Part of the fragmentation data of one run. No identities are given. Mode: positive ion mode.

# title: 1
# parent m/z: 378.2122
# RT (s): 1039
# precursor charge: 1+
MZ	Abund %
361.1032	79
360.1616	100
343.2508	14
320.1512	14
318.2319	27
292.9687	12
248.1579	51
231.1758	15
157.0997	46
151.1001	10
141.1006	38
131.0585	13
123.1139	24
115.0222	55
113.1237	29
111.1009	22
101.1366	19
99.0987	58
END

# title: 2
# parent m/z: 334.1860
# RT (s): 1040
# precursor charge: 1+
MZ	Abund %
317.2522	100
316.2282	69
306.3108	12
299.1859	11
274.2824	22
204.1892	13
171.1761	26
169.0992	25
167.1505	18
157.1536	17
149.1781	15
141.1122	17
123.1232	16
115.1426	22
113.1169	29
111.1336	11
101.0572	30
99.1325	16
END

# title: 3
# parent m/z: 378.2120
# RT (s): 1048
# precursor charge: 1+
MZ	Abund %
361.1738	87
360.2401	100
350.2653	12
342.3578	11
318.1931	14
313.7381	16
248.0941	18
157.1176	41
142.1402	20
141.1052	28
123.1394	22
116.9852	12
115.0372	63
113.1432	57
111.1099	29
99.0866	59
95.1100	11
93.0869	15
END

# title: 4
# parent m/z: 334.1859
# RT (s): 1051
MZ	Abund %
317.1535	100
316.2119	88
299.2104	23
257.2079	15
215.2214	26
204.2212	10
171.1656	29
169.2115	27
157.0801	15
155.0895	9
149.1064	14
141.1821	16
127.0487	10
123.1468	10
115.0808	22
113.1467	19
111.0913	15
101.1126	25
END

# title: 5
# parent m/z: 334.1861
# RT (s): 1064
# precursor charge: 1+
MZ	Abund %
317.2874	100
316.1935	97
306.0374	11
299.2335	22
292.3068	10
274.2500	24
215.2276	9
171.1184	25
169.1828	35
157.1561	18
149.1109	17
123.1419	18
115.1266	25
113.1370	30
109.1257	10
101.1203	22
99.0790	19
97.1289	33
END

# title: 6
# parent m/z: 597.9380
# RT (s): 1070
MZ	Abund %
502.7046	36
379.2221	35
354.7733	37
353.1788	38
323.1466	44
295.1539	57
281.1388	44
253.0712	32
239.1222	36
233.1137	44
199.8674	39
181.0839	45
145.0368	35
129.9140	34
123.0412	100
108.9242	34
END

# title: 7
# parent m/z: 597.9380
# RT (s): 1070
MZ	Abund %
581.4567	100
580.4382	41
579.3984	30
539.3206	15
538.0048	50
537.2406	26
523.3193	10
521.4129	7
509.3135	10
468.3940	8
467.3081	19
423.2779	10
409.2269	10
367.2135	8
353.2541	11
267.1509	7
255.2060	8
253.1810	7
END

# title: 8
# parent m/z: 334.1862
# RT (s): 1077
MZ	Abund %
317.1711	100
316.2013	76
299.2621	20
274.2310	23
271.2127	14
225.1928	13
215.2049	14
204.1075	14
171.1001	21
169.1188	27
167.1048	12
157.1131	21
149.0832	21
115.1486	40
113.1006	15
111.0838	9
101.0841	36
97.0177	40
END

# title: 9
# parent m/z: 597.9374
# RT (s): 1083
MZ	Abund %
567.7781	35
495.7036	41
465.1978	31
353.2048	44
351.1759	48
312.7285	41
295.1531	76
281.1344	51
267.1206	46
253.1384	42
252.1331	34
251.1247	38
237.1122	39
195.0990	69
181.0836	87
156.1487	32
123.0421	100
115.9568	32
END

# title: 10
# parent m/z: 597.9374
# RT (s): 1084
MZ	Abund %
581.4357	100
580.3951	42
579.3516	27
563.4597	9
540.4285	9
539.3347	18
538.0230	59
537.3181	23
523.3804	10
521.4937	9
509.2698	14
468.3105	9
467.2491	24
465.2518	10
353.2532	9
311.3229	11
309.1447	10
295.1902	16
END

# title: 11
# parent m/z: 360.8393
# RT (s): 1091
MZ	Abund %
344.2472	16
343.2286	100
342.2581	11
325.2666	15
319.1973	12
317.1866	7
315.2294	9
303.2835	5
301.1413	19
299.2354	4
287.2010	4
265.2510	5
259.2554	12
230.1676	4
191.1749	6
163.1039	5
132.1379	13
123.0723	6
END

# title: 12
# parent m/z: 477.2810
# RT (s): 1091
MZ	Abund %
419.8534	20
418.8611	16
417.8581	100
360.8395	3
358.8437	27
345.8519	2
322.9144	6
320.9200	12
304.9039	5
302.9094	13
261.9052	2
133.0859	6
113.0601	2
109.1016	2
END

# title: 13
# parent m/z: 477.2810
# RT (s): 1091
MZ	Abund %
469.0173	9
460.4335	60
459.3983	100
458.4884	12
442.2582	10
441.3412	12
433.1243	8
431.3628	12
421.2239	8
419.4468	27
417.9521	7
417.1382	29
401.4078	6
389.3330	10
377.3013	11
363.4126	5
359.1478	8
347.2295	6
END

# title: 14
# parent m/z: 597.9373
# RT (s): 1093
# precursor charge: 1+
MZ	Abund %
574.2718	43
566.3119	38
524.5469	37
433.7331	37
415.4437	43
387.3276	42
369.7156	41
353.1679	39
351.1707	36
295.1518	60
254.7379	35
237.1089	62
207.0986	51
195.1001	46
193.0806	35
171.8276	33
137.8871	44
123.0414	100
END

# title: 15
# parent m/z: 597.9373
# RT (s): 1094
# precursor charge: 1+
MZ	Abund %
581.4340	100
580.3841	35
579.4443	25
563.4330	6
540.4116	7
539.2921	16
537.9517	33
537.2634	20
523.2724	8
509.2216	13
497.3883	6
467.2517	18
425.3469	7
409.2071	8
353.2858	9
351.2307	6
325.1981	7
295.2043	12
END

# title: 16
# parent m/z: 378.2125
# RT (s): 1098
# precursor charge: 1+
MZ	Abund %
361.1918	100
360.2851	99
359.3994	18
343.2692	22
318.2474	43
248.1730	33
231.2539	15
157.1283	64
155.1320	18
153.1296	16
141.1402	24
136.9240	21
123.0541	31
113.0865	53
111.1396	23
101.0732	41
97.1185	37
95.0359	16
END

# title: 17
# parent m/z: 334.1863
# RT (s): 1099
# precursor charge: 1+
MZ	Abund %
317.1632	100
316.2372	86
299.1837	18
289.1397	10
274.1685	24
271.1941	12
215.2033	28
187.0584	12
171.0655	31
169.1549	25
157.0773	33
149.1460	11
123.1364	17
115.0687	24
113.1324	28
111.1143	12
101.0999	21
99.0894	21
END

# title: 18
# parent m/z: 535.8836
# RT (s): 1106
MZ	Abund %
527.0972	4
519.1633	19
518.3300	23
517.3981	26
512.8153	5
503.1806	7
499.3716	5
495.8493	8
494.8606	27
493.8185	5
476.9048	92
475.7984	85
447.3402	4
435.1389	4
421.2780	4
417.8182	100
405.2320	8
280.9864	5
END

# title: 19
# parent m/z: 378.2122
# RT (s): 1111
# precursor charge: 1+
MZ	Abund %
369.3674	10
361.1821	76
360.1807	100
343.3120	31
342.3309	12
319.2386	13
318.3177	23
290.2737	11
195.1162	10
157.1301	38
141.1822	21
131.1113	11
123.1217	30
115.1248	38
113.0734	38
111.1230	28
101.0456	29
99.1255	47
END

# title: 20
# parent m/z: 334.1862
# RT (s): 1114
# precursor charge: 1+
MZ	Abund %
317.2142	88
316.2411	100
306.3472	15
299.1736	15
274.1717	20
271.2052	15
215.1866	16
203.2239	11
169.1862	35
167.1373	16
157.1277	19
141.0767	12
139.1417	12
123.0747	26
115.0464	28
113.0724	21
101.1311	37
99.1364	27
END

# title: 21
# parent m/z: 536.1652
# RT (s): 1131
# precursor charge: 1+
MZ	Abund %
503.1079	3
476.8695	3
417.8576	3
415.0370	52
359.0289	11
355.0708	3
344.9767	18
341.0180	15
326.9659	12
299.0619	71
281.0512	100
239.0950	4
225.0432	3
223.0638	11
221.0845	14
167.0555	7
149.0450	49
147.0658	13
END

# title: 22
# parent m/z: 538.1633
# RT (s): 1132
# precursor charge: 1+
MZ	Abund %
478.8655	100
419.8524	100
417.0353	82
360.8392	43
346.9735	22
343.0157	18
322.9141	27
304.9042	29
301.0589	64
300.0619	26
299.0616	51
283.0485	90
282.0517	35
281.0510	80
221.0840	15
151.0416	20
149.0449	74
147.0656	20
END

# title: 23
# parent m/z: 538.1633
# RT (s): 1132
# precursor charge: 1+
MZ	Abund %
521.1304	100
520.3369	9
505.0833	36
504.4254	3
478.9422	5
477.8886	2
419.8456	7
283.0405	10
282.0570	4
281.0280	8
END

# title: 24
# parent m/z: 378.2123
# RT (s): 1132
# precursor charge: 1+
MZ	Abund %
361.1602	72
360.2693	100
343.2302	20
342.1843	17
334.2549	14
318.2055	27
248.0880	32
159.1761	13
157.1195	23
155.1491	11
141.0241	19
123.0790	25
115.1246	32
112.9876	27
101.1208	26
98.9978	46
97.0397	38
85.0044	18
END

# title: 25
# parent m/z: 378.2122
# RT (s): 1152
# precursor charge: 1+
MZ	Abund %
361.2391	77
360.2807	100
343.1528	17
342.1873	12
320.2276	10
318.1936	20
316.8923	11
248.2084	27
171.1635	9
157.1160	32
141.0291	31
123.1501	17
115.0365	37
113.0921	22
111.0640	24
101.0285	26
99.0976	54
97.0448	22
END

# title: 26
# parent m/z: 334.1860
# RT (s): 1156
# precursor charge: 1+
MZ	Abund %
317.1661	100
316.2551	60
299.1921	23
274.1364	20
215.1942	26
204.1480	14
171.0817	39
169.1569	25
167.1199	15
157.1161	17
149.1608	16
123.1464	13
115.0640	36
113.1200	22
109.0990	15
101.0712	32
99.0410	13
97.1197	25
END

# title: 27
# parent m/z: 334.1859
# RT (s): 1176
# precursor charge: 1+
MZ	Abund %
317.1875	100
316.3565	89
299.1859	23
274.1862	11
215.1183	20
204.1308	17
203.1866	10
171.0590	42
169.0804	16
167.1930	14
157.0956	21
149.0695	12
123.0493	13
115.0855	11
113.1196	17
111.0743	11
109.1312	12
97.1216	19
END

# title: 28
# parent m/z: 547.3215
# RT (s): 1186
MZ	Abund %
538.2526	6
530.3288	46
529.4999	100
528.6644	22
512.3741	6
511.4080	11
503.1325	14
489.2045	15
487.2670	32
473.3513	6
459.2724	14
447.3252	6
435.1010	21
417.3234	17
361.2458	17
323.2456	7
305.1168	28
289.2890	8
END

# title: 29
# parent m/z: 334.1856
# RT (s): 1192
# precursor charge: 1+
MZ	Abund %
317.1729	100
316.2020	83
299.1377	17
276.1636	10
274.1634	17
215.1089	18
171.0963	25
169.1350	17
167.1138	16
157.0737	12
155.1390	14
149.0838	20
123.1353	14
115.0580	21
109.0956	15
101.1022	38
99.0356	22
97.1073	22
END

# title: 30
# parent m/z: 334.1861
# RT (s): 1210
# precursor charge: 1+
MZ	Abund %
317.1495	100
316.1629	56
306.1159	7
299.1768	24
276.1861	9
274.2653	14
271.2057	7
215.2066	16
171.1319	26
169.1263	25
167.2164	10
157.0699	9
155.1383	6
131.1368	10
125.1456	6
123.0914	18
115.0839	22
111.1208	11
END

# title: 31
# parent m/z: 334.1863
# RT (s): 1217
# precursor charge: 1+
MZ	Abund %
317.1878	100
316.2603	69
299.1870	13
274.0063	19
257.1712	10
215.1458	19
204.1601	11
171.0670	15
169.2215	10
167.1611	13
157.1065	10
148.9991	10
115.1110	18
113.1484	11
111.0598	9
101.1134	27
99.0784	18
97.0880	22
END

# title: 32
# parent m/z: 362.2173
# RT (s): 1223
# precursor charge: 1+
MZ	Abund %
345.1867	100
344.3984	59
327.2120	19
326.1681	5
306.3405	5
304.2059	4
303.1688	6
302.2258	13
299.0188	6
156.9383	14
125.1081	5
123.0777	12
115.0453	9
113.0344	15
111.1024	7
109.1229	5
101.1002	17
99.1052	18
END

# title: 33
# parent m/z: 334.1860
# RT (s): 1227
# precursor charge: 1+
MZ	Abund %
317.1160	100
316.1880	75
299.2198	15
274.2034	14
215.2101	21
204.0478	10
171.1983	22
169.1179	19
167.1645	11
157.1847	14
149.0305	10
115.1249	24
113.1475	13
111.0307	10
109.0855	13
101.1376	25
99.1370	21
97.1269	24
END

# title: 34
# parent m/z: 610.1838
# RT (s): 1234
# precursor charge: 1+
MZ	Abund %
489.0561	2
418.9958	4
415.0372	10
400.9853	15
355.0705	100
344.9770	4
326.9662	2
299.0621	14
285.0099	22
281.0514	19
266.9995	10
239.0952	10
225.0435	2
221.0847	30
149.0451	14
147.0658	4
END

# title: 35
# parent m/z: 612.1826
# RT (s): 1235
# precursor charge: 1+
MZ	Abund %
417.0352	13
402.9831	20
357.0678	100
356.0709	49
355.0703	69
301.0593	11
299.0617	14
287.0068	17
286.0100	11
285.0097	23
283.0487	13
281.0512	21
266.9991	11
239.0950	13
223.0812	15
222.0850	11
221.0845	40
149.0450	23
END

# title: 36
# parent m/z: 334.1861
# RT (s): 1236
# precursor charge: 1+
MZ	Abund %
317.1166	100
316.1532	55
299.3003	16
298.6889	11
291.2204	10
274.1633	10
215.1534	20
171.1722	23
169.1316	19
157.0837	17
149.0719	16
123.1533	9
115.0625	22
113.0699	16
111.0694	13
109.0614	10
101.0906	18
99.0918	14
END

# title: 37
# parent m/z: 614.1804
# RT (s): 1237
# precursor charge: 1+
MZ	Abund %
404.9807	11
402.9811	11
359.0656	55
358.0677	44
357.0678	100
356.0713	30
355.0706	22
301.0592	16
287.0067	22
285.0106	10
283.0488	17
281.0503	9
268.9955	9
223.0808	22
222.0851	10
221.0842	24
151.0417	9
149.0450	19
END

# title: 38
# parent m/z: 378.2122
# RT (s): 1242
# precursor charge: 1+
MZ	Abund %
361.2155	97
360.3119	100
359.6776	20
343.2367	24
334.1985	11
320.2942	13
318.2904	20
248.1413	25
179.2127	11
157.1009	23
142.1711	13
141.0600	13
123.1108	23
115.0683	49
113.0742	34
101.1237	23
99.0963	58
97.0346	51
END

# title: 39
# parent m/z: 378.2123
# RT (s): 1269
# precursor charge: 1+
MZ	Abund %
361.1308	74
360.2601	100
343.1339	23
334.1649	15
318.1688	49
248.1194	20
171.2090	13
157.0411	42
141.0570	24
139.0124	14
123.1346	17
115.0731	33
113.0672	24
111.0529	19
101.0281	22
99.0589	29
97.1187	33
95.1124	14
END

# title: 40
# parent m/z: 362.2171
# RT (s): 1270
MZ	Abund %
345.1911	100
344.1310	43
327.2409	8
303.1108	7
302.1907	14
299.1783	4
287.1775	5
285.2031	5
232.1580	7
215.1014	6
156.9478	7
123.1261	8
115.0352	7
113.0216	14
111.1351	5
101.0750	8
99.0740	17
97.1231	10
END

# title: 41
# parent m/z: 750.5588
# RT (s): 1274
MZ	Abund %
733.6927	46
732.6501	100
731.8575	35
715.5096	22
714.3771	13
692.3466	28
690.6615	32
689.9263	21
687.3546	21
665.2928	15
663.5178	90
662.6346	14
620.4113	30
618.4126	13
525.1587	11
507.3629	14
466.3456	11
269.2933	11
END

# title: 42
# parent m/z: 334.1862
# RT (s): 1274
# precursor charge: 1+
MZ	Abund %
317.1900	100
316.2012	89
299.1694	22
288.1513	8
274.3121	22
267.2465	8
215.2259	15
204.1422	18
171.1703	23
169.1927	18
167.1747	10
157.1288	16
155.1768	10
149.0706	9
113.1472	15
111.0334	12
99.1245	19
97.0297	25
END

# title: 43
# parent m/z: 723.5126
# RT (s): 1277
MZ	Abund %
723.5046	100
714.5026	6
706.4768	27
705.5052	32
704.8524	7
679.6863	6
665.3761	15
664.4651	63
663.3828	61
647.3736	6
635.4387	6
608.4880	7
593.3597	15
551.4214	6
537.0986	7
535.3062	7
495.3057	6
479.0272	9
END

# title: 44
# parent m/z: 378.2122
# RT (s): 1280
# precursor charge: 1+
MZ	Abund %
361.1598	68
360.2390	100
343.2276	24
318.0804	33
248.1776	26
231.1827	14
181.1490	9
171.1200	10
157.1522	29
141.0911	19
123.0448	20
121.1001	9
115.0477	30
113.0798	24
111.1134	9
101.0981	20
99.0784	37
97.0866	34
END

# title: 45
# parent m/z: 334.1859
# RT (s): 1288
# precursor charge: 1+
MZ	Abund %
317.1956	100
316.2927	97
299.2545	13
274.1772	26
257.2576	15
215.0692	25
204.0784	18
171.1524	46
169.1001	15
157.1036	25
149.0603	15
141.0458	19
121.0839	15
113.0456	19
109.0977	17
101.0617	17
99.1109	25
97.0636	38
END

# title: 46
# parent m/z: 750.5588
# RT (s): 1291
MZ	Abund %
733.4923	42
732.6801	100
731.7933	14
715.5195	30
714.3953	18
706.5647	12
692.7131	38
691.9724	16
690.6448	36
687.3228	15
676.3441	12
665.6942	13
663.5652	44
662.5530	13
644.7568	12
620.4451	25
523.5073	15
283.2820	24
END

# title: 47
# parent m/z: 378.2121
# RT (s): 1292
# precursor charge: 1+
MZ	Abund %
361.1993	65
360.2296	100
343.2666	13
342.2899	17
320.2440	15
319.1091	17
318.1635	30
248.1964	41
157.0397	35
142.0894	10
141.1732	18
115.1457	27
113.1192	29
111.1147	22
101.0009	22
99.1300	35
97.0750	29
85.1177	10
END

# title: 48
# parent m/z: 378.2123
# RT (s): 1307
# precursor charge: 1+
MZ	Abund %
361.1659	80
360.2985	100
342.2818	14
320.2745	13
318.0753	26
248.2621	15
195.2476	13
159.1993	17
157.1212	24
141.1382	17
123.1358	26
115.1250	28
113.1283	18
111.1373	15
101.1086	17
99.0751	36
97.0767	26
95.1200	16
END

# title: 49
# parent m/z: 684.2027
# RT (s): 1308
MZ	Abund %
489.0556	6
475.0044	10
429.0888	100
400.9849	14
359.0287	73
355.0704	95
341.0181	95
299.0620	12
295.1032	7
285.0098	10
281.0511	19
266.9989	6
239.0951	15
225.0432	23
223.0636	6
221.0845	47
207.0325	7
149.0450	22
END

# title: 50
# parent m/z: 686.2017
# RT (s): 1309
MZ	Abund %
431.0869	100
430.0895	42
429.0885	48
361.0262	58
360.0291	28
359.0285	53
357.0676	68
356.0703	30
355.0700	58
343.0159	65
342.0179	38
341.0179	64
281.0511	16
239.0947	16
225.0432	26
223.0801	17
221.0842	53
149.0448	22
END

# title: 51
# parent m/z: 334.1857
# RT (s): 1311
MZ	Abund %
317.1624	100
316.1680	71
299.1373	21
298.2517	11
274.1272	25
259.1245	9
215.1388	30
187.1238	8
171.1473	12
169.0485	19
157.1555	22
151.1096	8
149.0776	20
131.1449	8
115.1242	22
113.0577	14
109.0665	19
101.0607	23
END

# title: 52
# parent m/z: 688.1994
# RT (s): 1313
MZ	Abund %
433.0853	55
432.0861	47
431.0879	66
363.0219	29
362.0280	31
361.0267	67
359.0617	33
358.0688	27
357.0688	77
356.0724	28
355.0699	30
345.0143	37
344.0163	35
343.0157	100
341.0168	31
223.0806	26
221.0850	40
149.0451	29
END

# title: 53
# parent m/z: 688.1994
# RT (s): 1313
MZ	Abund %
679.2226	5
671.4806	25
670.6569	22
669.5929	10
627.6163	6
433.0759	94
432.0543	50
431.0861	100
430.0978	25
429.0797	16
359.0675	11
358.0515	9
357.0844	25
356.1323	8
355.0721	6
345.0448	6
343.0140	13
340.9178	9
END

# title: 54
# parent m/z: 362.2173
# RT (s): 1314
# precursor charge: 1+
MZ	Abund %
362.2212	100
345.1650	59
344.3042	31
343.3590	4
327.0959	9
326.1956	5
319.1996	4
302.2169	8
299.1653	6
243.2311	4
215.1638	4
157.0658	6
141.1318	4
123.1264	6
115.0637	4
113.1263	7
101.0719	6
98.9507	8
END

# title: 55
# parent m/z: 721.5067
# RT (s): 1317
MZ	Abund %
704.5510	47
703.4927	100
702.8034	28
694.6219	53
685.3572	26
677.2953	26
663.2240	16
661.4325	77
660.8298	17
647.4668	32
633.3400	33
621.5382	17
591.3314	54
533.2153	15
477.3763	19
475.1348	20
449.2932	18
283.2331	33
END

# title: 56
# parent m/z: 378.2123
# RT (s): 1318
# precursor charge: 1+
MZ	Abund %
361.2115	93
360.3664	100
359.7644	36
343.2004	24
342.2462	12
319.2136	18
318.1522	35
248.0427	29
230.9926	14
181.0021	13
157.1458	36
142.1842	19
141.1098	21
123.0574	24
115.1073	35
113.0548	27
99.0304	54
97.0794	40
END

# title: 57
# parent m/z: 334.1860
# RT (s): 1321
MZ	Abund %
317.1612	100
316.1370	81
299.2369	28
274.1184	39
256.9935	10
215.1456	16
171.1484	27
167.1931	19
157.1449	18
155.1832	15
149.0999	16
123.0725	12
115.0889	18
113.0783	24
109.1501	19
101.0698	27
99.0705	10
97.1315	27
END

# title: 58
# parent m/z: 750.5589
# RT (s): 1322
MZ	Abund %
750.5626	100
733.4473	14
732.5282	31
731.6851	5
715.4411	5
714.1614	6
692.4297	5
690.4395	13
689.1247	4
676.5937	4
665.2366	4
663.5070	7
662.3357	4
629.1952	4
620.4133	5
619.3380	3
494.3820	4
465.3724	3
END

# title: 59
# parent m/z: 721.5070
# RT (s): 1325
MZ	Abund %
721.5106	100
704.5621	7
703.4131	23
694.6660	5
685.7017	3
677.4492	4
675.5689	3
663.3787	7
661.5061	19
633.4623	5
591.3350	10
575.3516	2
563.3903	3
549.3804	3
533.4681	3
491.2092	3
465.3840	3
449.2697	2
END

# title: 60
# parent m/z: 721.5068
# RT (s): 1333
MZ	Abund %
622.2380	60
531.5556	63
484.8334	60
384.0889	56
364.4073	59
355.7016	60
332.1657	48
331.2631	63
283.2641	100
269.2512	58
267.2984	61
235.2768	65
209.0796	88
184.8165	47
181.0847	73
178.0053	52
97.0657	53
END

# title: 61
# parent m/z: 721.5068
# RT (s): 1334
MZ	Abund %
721.5130	100
704.4995	4
703.5987	15
702.7806	4
694.7508	3
685.8939	4
663.5004	5
661.3708	14
647.4265	3
633.3055	6
603.3495	3
591.3226	11
551.2308	3
533.2924	3
531.3284	2
479.2648	2
477.3687	2
465.3057	3
END

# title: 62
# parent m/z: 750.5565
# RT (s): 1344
MZ	Abund %
733.6830	45
732.6793	100
732.0137	29
715.5335	30
714.4388	23
707.5143	13
706.4420	14
692.5623	22
691.4435	13
690.6275	43
689.7462	33
676.1435	18
665.4462	16
663.5280	15
620.4961	31
576.3173	15
479.3207	14
283.3331	16
END

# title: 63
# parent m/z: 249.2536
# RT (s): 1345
MZ	Abund %
232.1440	2
231.1729	20
221.1476	3
203.2099	4
191.1603	2
189.2044	3
132.1073	100
118.1354	30
END

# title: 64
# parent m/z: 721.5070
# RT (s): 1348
MZ	Abund %
704.4641	38
703.4941	90
702.8023	21
694.5928	31
685.4604	34
663.2767	35
661.3755	100
647.3931	25
645.4835	20
633.4116	36
591.3254	48
551.4722	19
533.2543	15
531.2719	19
509.4570	15
479.1890	18
465.3835	46
283.2224	16
END

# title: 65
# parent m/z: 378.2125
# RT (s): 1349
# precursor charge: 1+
MZ	Abund %
378.2096	100
361.2092	26
360.2368	42
343.2195	6
319.2060	6
318.1446	11
290.2119	4
248.1103	6
157.1349	9
154.9765	4
142.1728	4
141.0905	5
123.0976	5
115.0940	13
113.0395	11
111.0281	7
101.0299	6
99.0525	14
END

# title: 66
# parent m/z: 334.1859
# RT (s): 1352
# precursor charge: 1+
MZ	Abund %
317.1645	100
316.2536	79
299.1817	18
298.2728	10
288.1374	12
274.1976	21
215.2010	24
171.1712	15
169.0761	26
157.1423	16
149.1375	12
141.1264	11
123.1517	12
115.0759	22
113.0980	14
111.1096	14
109.0990	16
97.0554	18
END

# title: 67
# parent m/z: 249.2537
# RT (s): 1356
MZ	Abund %
231.1482	19
207.1169	4
203.0995	4
191.1276	3
189.1662	3
187.1395	2
132.1049	100
118.0967	28
END

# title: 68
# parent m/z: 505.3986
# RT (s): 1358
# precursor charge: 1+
MZ	Abund %
488.3766	37
487.4604	100
486.7684	12
477.4953	5
470.3455	8
469.3519	14
461.3761	9
459.3179	9
447.2726	18
445.3735	22
444.7457	7
443.3978	8
431.2640	7
417.3894	9
405.2192	6
391.2863	8
333.2465	6
277.1700	6
END

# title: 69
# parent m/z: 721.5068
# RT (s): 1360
MZ	Abund %
704.7278	25
703.9076	68
703.2233	100
694.6305	43
686.4636	17
685.4021	25
675.5657	22
663.4379	46
661.5131	92
660.8352	27
647.6429	18
633.5216	17
591.3773	59
535.4326	18
531.4131	24
479.4751	21
477.3920	18
465.3831	38
END

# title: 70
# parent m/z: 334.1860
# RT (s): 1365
MZ	Abund %
317.2073	100
316.2321	93
299.1915	23
274.1505	13
259.2020	12
246.1766	11
215.1877	34
204.2201	11
171.1172	19
157.1628	21
141.1319	11
131.0524	11
123.1611	10
115.1263	17
113.1189	18
111.1076	15
109.1297	14
101.1057	28
END

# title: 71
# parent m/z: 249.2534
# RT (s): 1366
MZ	Abund %
231.1618	19
207.1231	3
189.1027	4
187.1327	2
132.1521	100
118.1107	27
END

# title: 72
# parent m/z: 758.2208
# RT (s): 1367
MZ	Abund %
503.1083	18
475.0030	8
429.0888	40
415.0371	70
359.0287	45
355.0705	57
344.9768	8
341.0182	61
299.0620	71
295.1033	7
285.0097	7
281.0513	100
239.0952	13
225.0433	22
221.0847	44
207.0326	6
149.0451	43
147.0659	11
END

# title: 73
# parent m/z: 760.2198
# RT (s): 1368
MZ	Abund %
431.0880	35
417.0359	59
416.0379	30
415.0374	42
361.0272	32
359.0291	39
357.0687	39
355.0709	43
343.0164	42
341.0187	50
301.0596	39
299.0624	74
283.0487	52
282.0522	39
281.0517	100
225.0435	29
221.0849	57
149.0452	66
END

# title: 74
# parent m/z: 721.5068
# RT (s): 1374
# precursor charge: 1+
MZ	Abund %
698.2582	33
696.2073	36
603.1088	37
581.5383	33
482.0854	34
465.3606	51
448.6571	39
283.2629	100
271.8357	33
217.0483	33
197.0792	60
123.0412	60
114.1035	37
110.8600	33
102.1187	33
95.0854	58
END

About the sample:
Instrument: LTQ Velos ETD
Method: LC-MS/MS lipidomics positive mode
Run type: blank
Study: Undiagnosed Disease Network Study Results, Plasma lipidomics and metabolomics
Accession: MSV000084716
